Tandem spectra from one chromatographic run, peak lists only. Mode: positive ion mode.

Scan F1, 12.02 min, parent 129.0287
MAJOR [over 50%]	97.0048
MODERATE [15 to 50%]	68.9821 79.0130
MINOR [up to 15%]	109.0266 56.9424 84.9598 110.9538 74.9993 70.9811 76.9956 100.9337 55.9343 85.0158

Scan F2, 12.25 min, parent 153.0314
MAJOR [over 50%]	120.9795 153.0312
MODERATE [15 to 50%]	135.0234
MINOR [up to 15%]	121.0025 87.9540 88.9544 134.9845 84.9598 81.0717 120.9379 121.0400 121.0911

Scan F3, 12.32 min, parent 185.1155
MAJOR [over 50%]	136.9837 135.0191
MODERATE [15 to 50%]	121.0031 133.0265 120.9536 135.0537 143.9276 55.0541 122.9688 84.9591 154.9957 166.9990 123.0171 88.9528
MINOR [up to 15%]	58.9599 125.0068 99.0107 105.0084 132.9175 142.0727 137.0314 152.9774 153.8694 107.0948 135.0792

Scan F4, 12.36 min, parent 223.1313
MAJOR [over 50%]	149.0255 172.9546 223.1329
MODERATE [15 to 50%]	121.1000 207.0309 186.9703 190.9647 68.9828 84.9590 159.0328 190.9428 145.0050 190.9797 159.9696
MINOR [up to 15%]	64.9739 204.9859 129.1574 129.0445 133.1139 162.9088 187.0232 121.1336

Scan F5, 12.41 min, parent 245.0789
MAJOR [over 50%]	84.9589 83.0204
MODERATE [15 to 50%]	227.0418 171.0033 197.0280 81.0001 70.9814 152.0897 212.9159 84.0616
MINOR [up to 15%]	83.0329 195.0081 85.0026 138.9178 227.0934

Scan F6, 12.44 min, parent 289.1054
MAJOR [over 50%]	289.1049 90.9769
MODERATE [15 to 50%]	227.0950 186.0621 232.9229 183.1350 84.9591 228.2332 176.9476 243.0112
MINOR [up to 15%]	271.0904 253.2270 270.8994 208.8830 215.8971 267.0793 148.9553 199.0611 197.0175 160.0724 176.9940 227.1615

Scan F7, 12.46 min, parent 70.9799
MAJOR [over 50%]	71.0495
MODERATE [15 to 50%]	70.9803
MINOR [up to 15%]	71.0846

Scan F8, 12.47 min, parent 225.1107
MAJOR [over 50%]	192.9409 206.9554 148.9513 136.9699 172.9961
MODERATE [15 to 50%]	144.9368 177.0323 84.9619 160.9766 121.0486 70.9811 55.9353 167.0093 147.0385 196.9743 149.9117 115.0073
MINOR [up to 15%]	208.0758 178.8667 172.9306 176.9986 58.0650 194.9236 61.0513 173.0631

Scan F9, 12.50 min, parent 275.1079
MAJOR [over 50%]	229.1107 171.0683
MODERATE [15 to 50%]	170.9296 113.0269 210.9051 182.9948 194.9605 82.9819 199.0612
MINOR [up to 15%]	210.9278 238.9285 193.1021 56.9632 257.1227 69.0681 225.1237 84.9566 190.9436 169.0592 146.9349 157.0140 224.9540 214.9178 215.2134 239.9435 133.0658 182.9084 269.7213 243.0542 206.9238 111.0109 224.9722 256.7933

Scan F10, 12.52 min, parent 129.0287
MAJOR [over 50%]	129.0306
MINOR [up to 15%]	97.0051 84.9581 100.9330 76.9989 89.9782 109.0230 122.9281 100.9476 115.0129 86.0840 98.9871 100.9908 90.0043

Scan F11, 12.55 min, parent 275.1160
MAJOR [over 50%]	113.0288 229.1105 171.0688
MODERATE [15 to 50%]	225.0995 210.9379 275.1158 210.9563 223.8896 180.9611 84.9568 206.9254 141.0186 189.0828 224.9448 73.0455 166.8673 199.0617 224.9789 112.9898 237.8937 200.8906 161.1151 137.0935 82.9804
MINOR [up to 15%]	271.9182 243.0439 196.9741 185.9278 256.9520 239.0901 144.9618 239.9525 214.9133 182.9595 125.1088 212.9158

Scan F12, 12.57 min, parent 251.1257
MAJOR [over 50%]	251.1251
MINOR [up to 15%]	218.8951 97.0644 219.0179 218.9108 204.9250 217.1402 142.9774 225.9134 234.9261 193.0871 187.1450 232.9446 204.9968 91.0549 201.9403

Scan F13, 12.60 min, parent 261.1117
MAJOR [over 50%]	261.1088
MODERATE [15 to 50%]	127.9380 165.1691 199.0626 115.0748 185.0444
MINOR [up to 15%]	215.0158 88.0750 155.0303 216.0018 230.8955 154.8918 197.2126 131.9507 84.9624 210.9978 165.2043

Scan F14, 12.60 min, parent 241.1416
MAJOR [over 50%]	84.9582 162.9714 162.9411 209.0608 209.1120
MODERATE [15 to 50%]	137.0597 69.0677 149.1331 195.8944 195.0710 190.9617 166.8877 176.9072 164.9710 163.1102 84.9763
MINOR [up to 15%]	222.9869 176.9863 208.9081 85.0016 163.0141 190.9962

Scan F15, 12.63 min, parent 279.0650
MAJOR [over 50%]	84.9615 214.9149 214.9426 170.9276
MODERATE [15 to 50%]	240.9208 182.9140 189.0244 246.9049 233.0698 219.9251 243.0497 229.0731 202.8747 200.9362 191.0092 95.0846 140.9150
MINOR [up to 15%]	158.9055 172.8620 197.1492 136.9323 219.0887 260.9416 184.8605 151.9647 191.0541 243.0670 184.1052 216.9307 215.9584 242.9351 171.0038 203.9985 215.1777 188.9128 84.9881

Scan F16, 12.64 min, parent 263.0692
MAJOR [over 50%]	230.8908 263.0692 198.9384
MODERATE [15 to 50%]	230.9672 254.9690
MINOR [up to 15%]	231.0023 231.0861 244.9144 207.1001 213.0070 205.1134 216.9961 226.9603 246.9270 245.0466 231.1431

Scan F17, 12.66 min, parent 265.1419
MAJOR [over 50%]	84.9582 265.1417
MODERATE [15 to 50%]	98.9765 201.8970 197.9880 201.0058 214.9395 142.9788 56.9636 73.0246 173.0091 137.0177 205.1202 170.9187 177.0874 229.1037 172.9332 246.9351 215.0562 215.9449 200.9440 155.0064 246.8995
MINOR [up to 15%]	202.9441 172.9721 153.0031 241.8153 234.9911 250.0384 186.9875 227.1788 201.9315 85.0073 214.9841 229.1244 172.9580

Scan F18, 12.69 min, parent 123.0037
MAJOR [over 50%]	123.0032
MODERATE [15 to 50%]	95.0089
MINOR [up to 15%]	104.9673 90.9813 113.9610 94.9904 58.9521 102.9718 105.0225

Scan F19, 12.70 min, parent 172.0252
MAJOR [over 50%]	172.0251
MINOR [up to 15%]	155.9417 141.0020 154.0326 84.9601 155.9649 111.9104 148.9642 153.9855 154.1220 148.9768 140.0135 141.0554

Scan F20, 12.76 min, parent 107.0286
MAJOR [over 50%]	107.0283
MODERATE [15 to 50%]	77.0165
MINOR [up to 15%]	74.9298 84.9587 75.0033 91.0007 89.0156 85.0069

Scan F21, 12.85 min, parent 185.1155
MAJOR [over 50%]	136.9855 122.9680 152.9780 105.0091 167.0049 185.1166 135.0213 121.0064
MODERATE [15 to 50%]	88.9516 104.9586 120.9525 156.9528 84.9598 147.0952 106.9725 97.0641 153.0306 134.9731 153.0726 137.0323 167.1394 116.9309
MINOR [up to 15%]	111.0779 109.0964 69.0699 102.9496 167.0585

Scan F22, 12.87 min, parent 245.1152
MAJOR [over 50%]	166.9478 186.9379 58.0725 197.0276 183.0178 215.1013
MODERATE [15 to 50%]	98.1066 180.9002 245.1177 85.9632 202.9698 131.0293 227.0399
MINOR [up to 15%]	181.0765 226.9006 180.9564

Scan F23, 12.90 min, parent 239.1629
MAJOR [over 50%]	239.1632
MODERATE [15 to 50%]	105.0339 56.9642 160.9408 221.0546 163.0703 174.9544 178.0414 209.0486 84.9594 193.1188 123.0447
MINOR [up to 15%]	151.0714 195.1158 206.9527 100.1107 192.9576 58.0855 221.0954 163.1383

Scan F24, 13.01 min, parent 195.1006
MAJOR [over 50%]	84.9598
MODERATE [15 to 50%]	57.0702 195.1032 125.9657
MINOR [up to 15%]	130.9641 148.9584 118.9495 163.0404 116.9848 139.0384 144.9219 65.0186 107.0485 151.0705 149.1347 134.9656 144.9386 58.0636 162.9544 135.0453 150.9608 134.9404 144.8926 130.9060 105.0692 177.1477 85.1162 55.0544 107.0844 83.0862 177.0320

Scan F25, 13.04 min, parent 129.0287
MAJOR [over 50%]	97.0042
MODERATE [15 to 50%]	56.9418 83.0076
MINOR [up to 15%]	79.0128 59.0067 85.0211 76.9946 72.9380 100.9509 126.0192 68.9803 85.0105 70.9831 97.0803

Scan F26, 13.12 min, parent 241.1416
MAJOR [over 50%]	190.9401 208.9800 123.1143 109.0637 209.1086 153.0170 71.0864
MODERATE [15 to 50%]	181.1408 195.0708 164.9189 84.9605 127.0707 127.0463 88.9518 133.0984 209.0649 222.9131 161.0384 187.1513 146.9373 199.1499 164.9715 192.9130
MINOR [up to 15%]	214.0886 54.0554 112.9219 209.1744 178.9928 132.9656 195.1051 191.9339 209.0237 123.1672

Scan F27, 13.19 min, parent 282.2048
MAJOR [over 50%]	250.1760
MODERATE [15 to 50%]	190.8864
MINOR [up to 15%]	214.9439 214.0230 185.9838 220.9778 236.1634 186.0195 231.9173 69.0675 246.0416 102.9483 200.9242 199.9603 141.0914 248.9138 58.0645 230.8800 250.7478 250.2332 222.0745 236.9278 264.1311 282.2015 188.9454 194.0823 238.9215 158.9410 86.0550 265.9051 219.1003

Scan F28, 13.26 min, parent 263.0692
MAJOR [over 50%]	198.9403 84.9591
MODERATE [15 to 50%]	230.8986 87.0421 156.8906 129.0043 75.0643 186.9225 186.9001 56.9628 223.0832 173.0454
MINOR [up to 15%]	162.9998 174.9394 168.9361 230.9751 154.9495 244.9810 201.0082 215.2146 180.8901 131.0489 212.9435 124.0755 231.0697 112.9003

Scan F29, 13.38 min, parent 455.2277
MAJOR [over 50%]	455.2276
MODERATE [15 to 50%]	267.1185
MINOR [up to 15%]	211.0952 88.1155 64.9797 395.2385 381.1686 215.2514 380.8856 246.1444 393.1897 376.8845 245.1356 370.8951 423.1578 371.0129 237.1101 398.8663 58.9601 330.9049 329.0566 191.0409 372.8482 437.2446 67.0521 295.1077 420.0585 50.9658 316.8639 409.1987 390.8766 366.1682 386.9453 395.1807 335.2134 268.2277

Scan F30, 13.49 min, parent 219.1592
MAJOR [over 50%]	219.1623
MODERATE [15 to 50%]	115.1124 209.9502 187.0024 59.0491 87.0423 160.9898 201.0129 84.9619
MINOR [up to 15%]	201.0403 203.9360 194.0637 83.0202 173.0090 168.9346 209.9824 188.1824 156.9921 187.9171 187.2350 210.0268 161.0238 201.0861

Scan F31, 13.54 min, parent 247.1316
MAJOR [over 50%]	84.9595 140.9157 214.9192 170.9250 182.9623
MODERATE [15 to 50%]	215.1135 215.9162 201.0779 159.0327 116.9645 140.9854 178.0933 127.0128 154.8889 56.9625 247.1313 216.1338 202.9646 129.0136 213.0265 196.9395 211.0020 126.9543 215.9343
MINOR [up to 15%]	150.9470 180.9900 167.0136 172.8575 230.9758 220.2186 185.0415 141.0390 141.1875 61.0137 186.9374 91.0544

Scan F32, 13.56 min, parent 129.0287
MAJOR [over 50%]	129.0307
MODERATE [15 to 50%]	84.9604 97.0036
MINOR [up to 15%]	109.0228 100.9323 85.0144 111.1167 85.0008

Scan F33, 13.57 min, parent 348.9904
MAJOR [over 50%]	119.0456 348.9932 189.0524 205.1937 271.1150 330.9518 285.0753 317.0670 277.2104
MODERATE [15 to 50%]	272.9777 253.0204 305.1493 139.0160 267.1979 88.9776 274.2427 249.1497 155.0391 284.9173 247.0854 81.0713 123.1165 256.9771 282.0476 285.1973 224.9875 272.0325 291.1860 155.1102 272.0602 169.0228 331.1411 234.9507 280.8874 305.2032 317.2101

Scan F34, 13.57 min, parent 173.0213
MAJOR [over 50%]	124.9636
MODERATE [15 to 50%]	84.9604 100.9360 141.0001 140.9487 96.9618 122.9670 96.9389 98.9390
MINOR [up to 15%]	108.9747 154.9748 140.9819 97.0464 97.0324 71.0483 97.9454 160.8390 112.9365 122.9893 69.0700 65.0394 98.0453 75.8938 154.9914

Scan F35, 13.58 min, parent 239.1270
MAJOR [over 50%]	89.0634 221.9180 105.0311 239.1254 206.9537 220.9898 165.8938 221.9414
MODERATE [15 to 50%]	84.9596 139.1102 179.1084 177.0416 163.0763 148.0965 192.9413 160.9346 221.1527 210.9340 211.9208 176.9430 207.0088 202.9846 216.8757 68.9807 221.0935 164.0140 119.0829
MINOR [up to 15%]	220.9436 89.0868 120.9986 208.8167 89.1120 84.9785 174.9639 221.0490

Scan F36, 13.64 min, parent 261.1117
MAJOR [over 50%]	261.1110 84.9602
MODERATE [15 to 50%]	152.1260 202.9014 187.9311 214.9417 157.0160 148.9178 225.0155 185.8929 71.0468 154.8964 169.0459
MINOR [up to 15%]	199.0309 218.8769 153.1260 226.0577 229.0262 200.9936 179.9695 243.9273 196.9394 229.1150 228.9301 108.0509 170.9485 143.0820 224.9045 210.9525 56.0354 84.9827 199.0620 109.1399 169.0733 152.1905 257.8409

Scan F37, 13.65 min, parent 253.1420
MAJOR [over 50%]	216.9368 188.9465 176.9515 99.0432 203.0387 190.9432
MODERATE [15 to 50%]	221.1122 84.9586 188.9176 194.8910 151.0727 169.0864 235.1097 234.9479 189.0605 174.9521 120.9138 204.9897 217.1091 178.9646 235.0066 253.1437 60.0837
MINOR [up to 15%]	132.9857 206.9345 220.9919 135.1181 191.1980 206.9538 202.9814 108.9912 161.0063 188.9890 121.8671 176.9980

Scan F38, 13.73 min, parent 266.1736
MAJOR [over 50%]	266.1733
MINOR [up to 15%]	249.2073 59.0490 240.9192 135.0823 234.9157 219.9642 247.9681 242.9386 248.9194 221.0502 234.0640 234.9418 249.1652 215.9348

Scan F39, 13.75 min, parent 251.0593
MAJOR [over 50%]	205.0561 84.9599
MODERATE [15 to 50%]	204.9844 57.0680 158.9075 188.9087 136.9873 242.9680 179.0036 107.0481 175.1445
MINOR [up to 15%]	170.9147 71.0481 192.9995 88.9745 206.0550 203.9856 121.0677 174.9933 234.9826 233.1851 173.0590 149.1365 129.0750 159.0628 101.0085 95.0097 219.1294 138.9297 130.9938 141.0003 200.9478

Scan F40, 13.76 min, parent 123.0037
MAJOR [over 50%]	123.0040
MODERATE [15 to 50%]	90.9794 95.0120
MINOR [up to 15%]	72.9851 106.9798 62.9812 113.9703 58.9603 104.9644 72.9977 96.9923 96.0062 95.0503 107.0193

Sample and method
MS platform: 6545 Q-TOF LC/MS
Run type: blank
Data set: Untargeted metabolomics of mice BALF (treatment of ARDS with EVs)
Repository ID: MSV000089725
